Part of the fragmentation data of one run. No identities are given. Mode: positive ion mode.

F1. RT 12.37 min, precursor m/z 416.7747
```
80.947|999
82.945|453
248.863|222
190.902|180
182.062|171
252.871|157
286.814|143
415.218|139
184.884|130
258.885|130
90.973|116
242.848|116
288.938|116
346.977|111
158.963|106
252.066|106
128.953|102
369.779|102
415.182|97
371.937|92
329.806|88
247.970|83
```

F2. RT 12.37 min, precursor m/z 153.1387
```
153.141|999
125.104|102
111.089|60
118.067|55
136.055|47
111.062|29
```

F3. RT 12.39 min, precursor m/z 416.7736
```
80.948|999
190.901|240
415.261|240
82.944|158
90.955|149
206.894|145
301.063|136
396.986|131
289.179|127
190.874|122
236.929|122
107.961|118
349.191|118
387.051|118
332.059|113
220.848|108
288.954|108
250.899|104
415.217|104
90.974|95
206.869|95
218.919|95
```

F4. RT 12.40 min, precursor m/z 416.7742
```
80.948|999
190.901|247
301.915|170
248.861|164
191.901|142
380.091|142
188.907|121
414.294|114
82.944|111
101.074|105
220.078|93
368.840|93
258.821|90
205.919|87
301.773|84
368.785|84
147.995|80
303.146|80
144.004|77
252.972|77
379.038|77
415.168|77
```

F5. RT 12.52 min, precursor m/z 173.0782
```
173.078|999
130.062|147
145.073|77
111.938|59
```

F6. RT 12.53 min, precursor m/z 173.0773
```
173.079|999
140.998|104
130.060|92
133.926|89
151.939|89
```

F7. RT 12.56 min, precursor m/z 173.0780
```
173.078|999
130.062|137
```

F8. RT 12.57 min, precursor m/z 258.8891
```
90.976|999
80.949|127
244.079|115
198.105|111
216.930|91
152.002|87
171.997|87
150.118|79
218.995|71
119.958|67
107.051|55
```

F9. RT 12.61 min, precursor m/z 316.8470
```
80.948|999
90.975|554
184.891|292
148.931|248
261.169|153
190.027|149
107.955|117
177.036|117
190.899|117
269.880|117
191.905|108
315.166|108
82.945|99
274.889|99
271.843|95
239.151|90
251.864|90
257.112|90
260.080|90
208.911|85
257.035|85
201.045|72
```

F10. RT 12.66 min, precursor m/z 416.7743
```
80.948|999
190.896|282
414.316|222
372.953|137
208.909|120
248.863|120
90.980|115
216.924|111
357.253|111
242.814|107
369.787|102
415.247|102
184.892|98
283.024|98
136.009|94
249.943|90
120.988|85
372.823|77
185.887|73
198.855|73
288.945|64
332.831|60
```

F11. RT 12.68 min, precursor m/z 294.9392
```
90.976|999
226.952|372
158.962|228
168.036|163
80.949|156
177.021|144
182.892|144
107.948|133
236.180|110
151.078|99
225.979|91
270.981|91
253.101|87
171.035|72
202.889|72
212.810|72
275.992|72
250.885|68
170.028|65
```

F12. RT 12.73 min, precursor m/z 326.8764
```
158.965|999
90.976|833
261.896|510
279.902|372
240.880|222
258.894|190
281.902|150
216.930|146
212.885|142
190.968|133
124.084|125
278.962|121
325.171|117
282.069|109
283.899|109
246.903|105
284.276|105
233.855|101
286.954|97
148.934|93
222.862|93
235.903|93
```

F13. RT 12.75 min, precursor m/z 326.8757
```
158.963|999
90.976|351
210.886|270
261.891|176
220.860|163
245.887|150
246.907|150
190.897|140
192.877|133
282.906|127
257.950|117
279.905|117
213.217|101
117.958|98
238.881|98
162.996|94
215.863|91
284.061|91
91.977|88
256.891|88
188.976|85
228.896|85
```

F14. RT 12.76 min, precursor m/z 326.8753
```
90.977|999
158.963|610
216.919|218
279.906|186
261.894|184
263.895|166
243.890|140
207.131|98
258.010|98
262.899|98
284.812|91
218.926|83
235.894|83
230.878|81
264.902|81
253.904|78
284.911|78
310.309|76
258.885|73
244.882|71
194.868|69
97.025|66
```

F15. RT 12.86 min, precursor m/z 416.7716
```
80.947|999
190.900|202
163.002|198
300.806|198
82.943|176
248.857|169
124.084|140
278.911|129
350.974|129
348.159|114
190.932|107
414.326|107
280.921|99
237.103|95
346.880|95
368.789|95
346.791|81
269.867|77
278.803|77
208.858|73
306.891|73
247.885|70
```

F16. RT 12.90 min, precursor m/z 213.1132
```
213.112|999
94.065|57
172.985|54
198.083|44
```

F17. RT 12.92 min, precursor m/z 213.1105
```
213.113|999
170.922|125
197.077|100
172.076|79
174.107|79
170.186|36
```

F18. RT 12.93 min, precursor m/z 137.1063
```
137.108|999
76.930|55
```

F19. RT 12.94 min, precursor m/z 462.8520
```
226.949|999
158.965|575
90.976|464
294.939|328
319.066|212
325.973|192
386.886|177
440.825|172
82.947|166
461.010|161
263.001|156
229.129|151
241.045|146
417.320|146
184.893|141
190.908|141
233.999|141
318.891|141
188.911|131
336.968|131
402.244|131
203.002|126
```

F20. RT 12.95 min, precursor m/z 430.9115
```
226.950|999
158.965|611
80.946|416
90.974|319
184.890|259
429.317|240
346.793|171
363.192|125
258.012|120
355.273|120
206.882|116
162.991|111
190.903|111
251.129|111
80.930|106
362.872|106
91.980|102
125.032|102
360.984|102
191.060|97
192.887|97
216.916|92
```

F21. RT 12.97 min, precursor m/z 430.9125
```
226.953|999
80.947|275
90.976|232
294.942|213
429.324|182
429.286|170
295.100|139
290.948|135
208.893|124
364.981|116
362.934|112
96.925|105
158.961|105
428.271|105
385.201|101
184.888|93
227.953|93
270.024|93
309.271|93
216.920|89
240.035|89
194.974|81
```

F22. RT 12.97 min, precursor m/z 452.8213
```
216.923|999
90.976|481
226.952|261
158.964|141
148.935|116
451.290|116
309.017|112
445.429|109
254.935|105
193.083|101
262.013|101
80.940|98
256.819|98
344.778|98
208.868|94
251.800|94
338.110|90
352.834|90
147.997|87
190.019|87
373.766|83
214.820|80
```

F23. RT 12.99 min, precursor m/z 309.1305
```
309.129|999
80.947|493
140.902|258
82.944|228
90.975|163
160.898|150
274.081|129
184.889|126
192.043|112
106.950|109
182.901|102
167.039|71
240.904|68
268.303|65
287.034|65
238.954|61
133.957|58
132.983|54
250.086|51
283.159|44
```

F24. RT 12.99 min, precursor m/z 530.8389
```
226.950|999
208.892|217
158.967|210
362.917|120
80.946|112
197.030|109
132.984|105
209.041|105
404.918|105
298.976|101
134.993|97
483.978|94
170.041|90
177.013|90
470.788|90
273.794|86
529.193|86
361.858|82
90.964|79
228.930|75
238.906|75
290.827|75
```

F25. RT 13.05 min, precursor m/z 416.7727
```
80.948|999
82.945|224
184.889|214
248.992|205
288.839|195
218.918|175
312.827|175
248.867|161
276.208|161
90.970|156
190.901|136
381.772|127
175.032|117
206.885|112
208.896|112
210.814|112
370.784|112
288.947|107
414.318|97
190.885|93
198.887|93
179.045|88
```

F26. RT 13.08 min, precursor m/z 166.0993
```
166.097|999
124.087|757
148.087|117
112.095|84
149.105|84
83.057|79
85.048|76
80.951|73
125.082|73
149.070|73
84.079|70
86.060|67
93.910|61
107.964|58
84.041|50
```

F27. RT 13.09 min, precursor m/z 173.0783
```
173.077|999
143.061|133
130.067|98
151.932|98
90.974|93
148.976|80
```

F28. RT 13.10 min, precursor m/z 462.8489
```
226.951|999
158.968|240
227.955|181
90.977|150
345.046|137
284.818|130
345.210|120
107.965|116
208.983|92
296.860|89
326.814|89
336.927|89
393.019|89
395.122|89
460.322|89
80.946|86
190.913|86
223.946|82
243.945|82
310.972|82
378.919|82
298.858|75
```

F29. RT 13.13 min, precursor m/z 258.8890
```
90.975|999
189.007|109
241.088|102
98.920|98
195.080|95
216.155|95
257.139|91
190.019|84
217.178|80
191.977|73
199.122|73
173.994|69
199.061|69
257.126|69
180.988|62
190.899|62
212.101|62
257.180|58
```

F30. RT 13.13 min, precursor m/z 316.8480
```
80.947|999
90.976|169
82.944|143
108.963|131
208.894|131
150.935|122
166.946|118
148.979|110
231.106|110
278.806|110
151.944|105
233.864|105
138.907|101
210.842|93
158.972|89
191.120|89
201.052|89
249.905|89
246.886|84
253.858|80
315.007|80
190.905|67
```

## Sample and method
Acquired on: maXis
Study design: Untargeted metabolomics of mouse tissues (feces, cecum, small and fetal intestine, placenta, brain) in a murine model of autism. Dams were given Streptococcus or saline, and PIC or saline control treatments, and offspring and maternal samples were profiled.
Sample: run type: pooled QC
Title: CalTech murine model autism study
